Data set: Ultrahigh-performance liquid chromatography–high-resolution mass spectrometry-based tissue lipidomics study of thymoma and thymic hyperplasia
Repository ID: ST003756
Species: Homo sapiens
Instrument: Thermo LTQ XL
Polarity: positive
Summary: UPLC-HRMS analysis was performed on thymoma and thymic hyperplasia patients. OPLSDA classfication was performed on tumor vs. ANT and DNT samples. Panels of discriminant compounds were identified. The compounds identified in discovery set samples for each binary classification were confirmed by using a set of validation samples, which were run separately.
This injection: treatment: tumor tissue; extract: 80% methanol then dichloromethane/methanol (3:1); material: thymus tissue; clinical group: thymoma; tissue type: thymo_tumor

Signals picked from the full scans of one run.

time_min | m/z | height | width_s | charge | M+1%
7.27 | 196.399 | 1.6e4 | 15 | - | -
7.27 | 784.833 | 1.5e4 | 8 | - | -
7.27 | 784.799 | 1.5e4 | 10 | - | -
7.27 | 783.070 | 1.4e4 | 6 | - | -
7.27 | 198.749 | 1.3e4 | 12 | - | -
7.27 | 784.811 | 1.2e4 | 10 | - | -
7.27 | 192.984 | 1.1e4 | 11 | - | -
7.27 | 785.410 | 9.5e3 | 5 | - | -
7.29 | 785.612 | 6.2e4 | 13 | - | -
7.29 | 196.148 | 3.3e4 | 16 | - | -
7.29 | 787.609 | 3.0e4 | 12 | - | -
7.29 | 784.383 | 1.6e4 | 9 | 3 | 134
7.29 | 784.319 | 1.1e4 | 10 | - | -
7.29 | 784.356 | 9.9e3 | 7 | 2 | 107
7.30 | 736.584 | 2.0e4 | 15 | 1 | 41
7.30 | 784.788 | 1.0e4 | 18 | - | -
7.32 | 784.649 | 4.9e4 | 12 | 1 | 43
7.32 | 793.608 | 2.2e4 | 8 | - | -
7.32 | 784.739 | 2.1e4 | 6 | - | -
7.32 | 784.435 | 2.0e4 | 13 | - | -
7.32 | 794.943 | 9.5e3 | 9 | - | -
7.33 | 784.541 | 8.5e4 | 12 | 1 | 45
7.33 | 784.632 | 5.8e4 | 13 | - | -
7.33 | 784.472 | 2.6e4 | 4 | - | -
7.33 | 198.743 | 2.3e4 | 27 | - | -
7.33 | 795.595 | 1.3e4 | 12 | - | -
7.33 | 691.509 | 1.1e4 | 11 | - | -
7.35 | 785.622 | 6.4e4 | 16 | 1 | 22
7.35 | 785.560 | 6.3e4 | 6 | - | -
7.35 | 759.547 | 6.1e4 | 5 | - | -
7.35 | 522.595 | 3.4e4 | 14 | 1 | 44
7.35 | 758.685 | 1.5e4 | 6 | - | -
7.35 | 838.558 | 1.4e4 | 9 | - | -
7.35 | 784.392 | 1.4e4 | 15 | 3 | 156
7.35 | 718.538 | 1.1e4 | 12 | - | -
7.35 | 740.498 | 1.0e4 | 6 | - | -
7.35 | 784.298 | 1.0e4 | 6 | - | -
7.36 | 842.623 | 1.2e4 | 12 | 1 | 62
7.36 | 785.706 | 9.8e3 | 5 | - | -
7.36 | 146.165 | 9.7e3 | 13 | - | -
7.38 | 705.570 | 4.1e4 | 12 | 1 | 47
7.38 | 784.486 | 2.5e4 | 8 | - | -
7.39 | 766.512 | 1.4e4 | 21 | - | -
7.39 | 618.025 | 9.5e3 | 7 | - | -
7.42 | 806.565 | 3.4e4 | 34 | - | -
7.42 | 632.522 | 1.4e4 | 8 | - | -
7.42 | 176.400 | 1.0e4 | 13 | - | -
7.44 | 854.572 | 4.1e4 | 12 | 1 | 38
7.44 | 705.649 | 1.6e4 | 9 | - | -
7.44 | 705.531 | 1.6e4 | 10 | - | -
7.44 | 744.553 | 1.2e4 | 14 | - | -
7.44 | 705.642 | 1.1e4 | 9 | - | -
7.44 | 810.553 | 1.1e4 | 12 | - | -
7.44 | 781.621 | 1.0e4 | 16 | - | -
7.45 | 612.591 | 2.7e4 | 12 | 1 | 38
7.45 | 196.867 | 2.3e4 | 5 | - | -
7.47 | 100.623 | 1.0e5 | 5 | - | -
7.47 | 526.291 | 1.2e4 | 14 | - | -
7.47 | 705.542 | 1.2e4 | 13 | - | -
7.47 | 705.659 | 1.1e4 | 12 | - | -
7.47 | 796.603 | 1.1e4 | 7 | - | -
7.47 | 706.544 | 1.0e4 | 14 | - | -
7.48 | 705.562 | 2.2e4 | 7 | 1 | 46
7.48 | 810.526 | 1.1e4 | 16 | - | -
7.50 | 932.619 | 5.2e4 | 12 | 1 | 60
7.51 | 930.604 | 2.6e4 | 9 | - | -
7.51 | 906.620 | 1.5e4 | 7 | - | -
7.53 | 860.614 | 9.6e4 | 11 | 1 | 48
7.53 | 824.613 | 5.1e4 | 11 | 1 | 55
7.53 | 813.620 | 2.2e4 | 7 | - | -
7.53 | 627.533 | 2.1e4 | 14 | 1 | 42
7.53 | 690.542 | 1.9e4 | 12 | 1 | 46
7.53 | 909.542 | 1.4e4 | 8 | - | -
7.55 | 524.502 | 6.7e4 | 9 | 1 | 32
7.55 | 904.564 | 3.6e4 | 9 | 1 | 59
7.55 | 100.734 | 2.4e4 | 7 | - | -
7.55 | 808.613 | 1.7e4 | 9 | 1 | 35
7.55 | 392.286 | 9.6e3 | 16 | - | -
7.56 | 766.601 | 3.6e4 | 12 | - | -
7.56 | 904.625 | 3.1e4 | 10 | 1 | 53
7.56 | 904.551 | 3.0e4 | 10 | 1 | 41
7.56 | 887.560 | 2.7e4 | 9 | 1 | 62
7.56 | 810.565 | 2.5e4 | 24 | 1 | 48
7.56 | 808.551 | 1.3e4 | 12 | - | -
7.56 | 904.658 | 1.3e4 | 13 | - | -
7.56 | 957.525 | 1.2e4 | 14 | 1 | 73
7.56 | 810.656 | 1.2e4 | 6 | - | -
7.56 | 904.534 | 1.1e4 | 14 | - | -
7.56 | 720.521 | 1.1e4 | 7 | - | -
7.58 | 784.475 | 1.5e4 | 4 | - | -
7.58 | 198.737 | 1.4e4 | 6 | - | -
7.58 | 908.599 | 1.2e4 | 10 | - | -
7.59 | 931.606 | 1.8e4 | 12 | - | -
7.61 | 784.529 | 3.7e4 | 17 | - | -
7.61 | 723.562 | 2.5e4 | 14 | - | -
7.61 | 717.552 | 1.3e4 | 12 | - | -
7.61 | 784.403 | 1.2e4 | 7 | 2 | 63
7.61 | 794.955 | 1.1e4 | 19 | - | -
7.61 | 429.204 | 1.0e4 | 6 | - | -
7.61 | 804.587 | 9.3e3 | 16 | - | -
7.62 | 784.774 | 1.1e4 | 15 | - | -
7.62 | 748.498 | 9.7e3 | 5 | - | -
7.64 | 785.555 | 4.5e4 | 12 | 1 | 29
7.64 | 785.625 | 3.7e4 | 17 | 1 | 29
7.64 | 751.536 | 1.6e4 | 12 | - | -
7.64 | 785.663 | 1.5e4 | 11 | - | -
7.64 | 904.642 | 1.2e4 | 9 | - | -
7.65 | 792.551 | 7.6e4 | 16 | - | -
7.65 | 784.517 | 4.0e4 | 14 | 1 | 51
7.65 | 844.618 | 2.6e4 | 13 | 1 | 64
7.65 | 785.540 | 2.3e4 | 10 | 1 | 29
7.65 | 784.699 | 2.2e4 | 12 | 1 | 45
7.65 | 784.468 | 1.9e4 | 14 | 1 | 48
7.65 | 767.603 | 1.3e4 | 11 | 1 | 59
7.67 | 784.610 | 1.0e5 | 17 | 1 | 51
7.67 | 787.610 | 1.7e4 | 7 | - | -
7.67 | 785.713 | 9.9e3 | 12 | - | -
7.67 | 784.815 | 9.5e3 | 6 | - | -
7.68 | 793.608 | 1.5e4 | 7 | - | -
7.70 | 196.865 | 2.7e4 | 18 | - | -
7.70 | 784.724 | 1.6e4 | 16 | 1 | 47
7.70 | 792.608 | 1.3e4 | 21 | - | -
7.70 | 784.426 | 1.2e4 | 14 | 3 | 111
7.70 | 785.507 | 1.0e4 | 8 | - | -
7.71 | 793.554 | 3.7e4 | 16 | - | -
7.71 | 123.055 | 3.2e4 | 61 | - | -
7.71 | 494.564 | 2.4e4 | 12 | 1 | 27
7.71 | 429.210 | 1.0e4 | 12 | - | -
7.73 | 762.528 | 1.0e5 | 17 | 1 | 41
7.73 | 784.665 | 1.9e4 | 5 | - | -
7.73 | 731.605 | 1.5e4 | 30 | - | -
7.73 | 784.408 | 1.1e4 | 13 | 2 | 81
7.74 | 720.597 | 1.1e4 | 5 | - | -
7.76 | 198.744 | 1.7e4 | 9 | - | -
7.77 | 778.537 | 2.9e4 | 13 | 1 | 41
7.77 | 171.149 | 2.4e4 | 39 | - | -
7.77 | 196.857 | 2.2e4 | 9 | - | -
7.79 | 784.441 | 1.2e4 | 11 | - | -
7.81 | 196.860 | 1.9e4 | 7 | - | -
7.82 | 692.558 | 1.1e5 | 12 | 1 | 32
7.82 | 810.567 | 4.2e4 | 8 | 1 | 44
7.82 | 810.629 | 3.6e4 | 15 | 1 | 45
7.82 | 810.641 | 3.1e4 | 14 | 1 | 47
7.82 | 785.636 | 2.5e4 | 20 | - | -
7.82 | 796.613 | 2.1e4 | 6 | - | -
7.82 | 746.539 | 1.6e4 | 8 | - | -
7.82 | 746.607 | 1.0e4 | 10 | - | -
7.84 | 554.513 | 1.6e4 | 10 | 1 | 46
7.84 | 810.551 | 1.4e4 | 13 | - | -
7.84 | 810.676 | 1.3e4 | 10 | - | -
7.84 | 746.593 | 1.3e4 | 16 | - | -
7.84 | 810.533 | 1.2e4 | 10 | - | -
7.85 | 716.557 | 5.1e4 | 16 | 1 | 32
7.85 | 682.539 | 1.7e4 | 18 | 1 | 46
7.87 | 775.604 | 2.3e4 | 10 | - | -
7.87 | 633.602 | 2.1e4 | 18 | 1 | 37
7.87 | 743.604 | 2.0e4 | 12 | 1 | 47
7.87 | 798.608 | 1.3e4 | 7 | - | -
7.88 | 799.591 | 3.0e4 | 11 | 1 | 17
7.88 | 717.559 | 1.4e4 | 20 | - | -
7.88 | 857.598 | 1.2e4 | 7 | - | -
7.88 | 198.738 | 1.1e4 | 15 | - | -
7.88 | 710.570 | 9.2e3 | 10 | - | -
7.90 | 588.544 | 1.9e4 | 37 | 1 | 43
7.90 | 796.553 | 1.9e4 | 12 | 1 | 51
7.90 | 196.862 | 1.9e4 | 4 | - | -
7.90 | 796.626 | 1.8e4 | 13 | - | -
7.90 | 198.747 | 1.0e4 | 8 | - | -
7.91 | 812.626 | 1.2e4 | 14 | - | -
7.91 | 639.214 | 1.2e4 | 11 | - | -
7.91 | 139.122 | 9.6e3 | 15 | - | -
7.93 | 562.529 | 5.6e4 | 31 | 1 | 35
7.93 | 614.176 | 2.9e4 | 9 | 1 | 14
7.93 | 111.091 | 2.3e4 | 39 | - | -
7.96 | 638.213 | 2.3e4 | 13 | - | -
7.96 | 800.556 | 1.8e4 | 11 | 1 | 51
7.96 | 882.593 | 1.7e4 | 14 | - | -
7.96 | 436.340 | 1.6e4 | 19 | - | -
7.98 | 607.587 | 5.1e4 | 22 | 1 | 34
7.98 | 807.634 | 3.1e4 | 13 | 1 | 51
7.98 | 827.660 | 2.3e4 | 14 | 1 | 58
7.98 | 795.636 | 1.4e4 | 5 | - | -
7.98 | 330.336 | 1.2e4 | 49 | - | -
7.98 | 468.476 | 1.1e4 | 13 | - | -
7.99 | 768.544 | 2.2e4 | 10 | 1 | 35
7.99 | 769.633 | 1.4e4 | 7 | 1 | 36
7.99 | 768.490 | 1.2e4 | 16 | - | -
7.99 | 768.687 | 1.1e4 | 10 | - | -
7.99 | 769.526 | 1.0e4 | 10 | - | -
7.99 | 797.629 | 9.8e3 | 11 | - | -
7.99 | 769.652 | 9.6e3 | 6 | - | -
8.01 | 196.863 | 2.0e4 | 20 | - | -
8.01 | 768.668 | 1.4e4 | 14 | 1 | 43
8.01 | 768.458 | 1.0e4 | 12 | - | -
8.02 | 790.569 | 1.3e4 | 8 | 1 | 50
8.02 | 192.150 | 1.2e4 | 16 | - | -
8.02 | 806.602 | 1.1e4 | 21 | - | -
8.02 | 195.122 | 9.3e3 | 19 | - | -
8.04 | 502.291 | 9.1e4 | 12 | - | -
8.04 | 384.346 | 1.7e4 | 65 | - | -
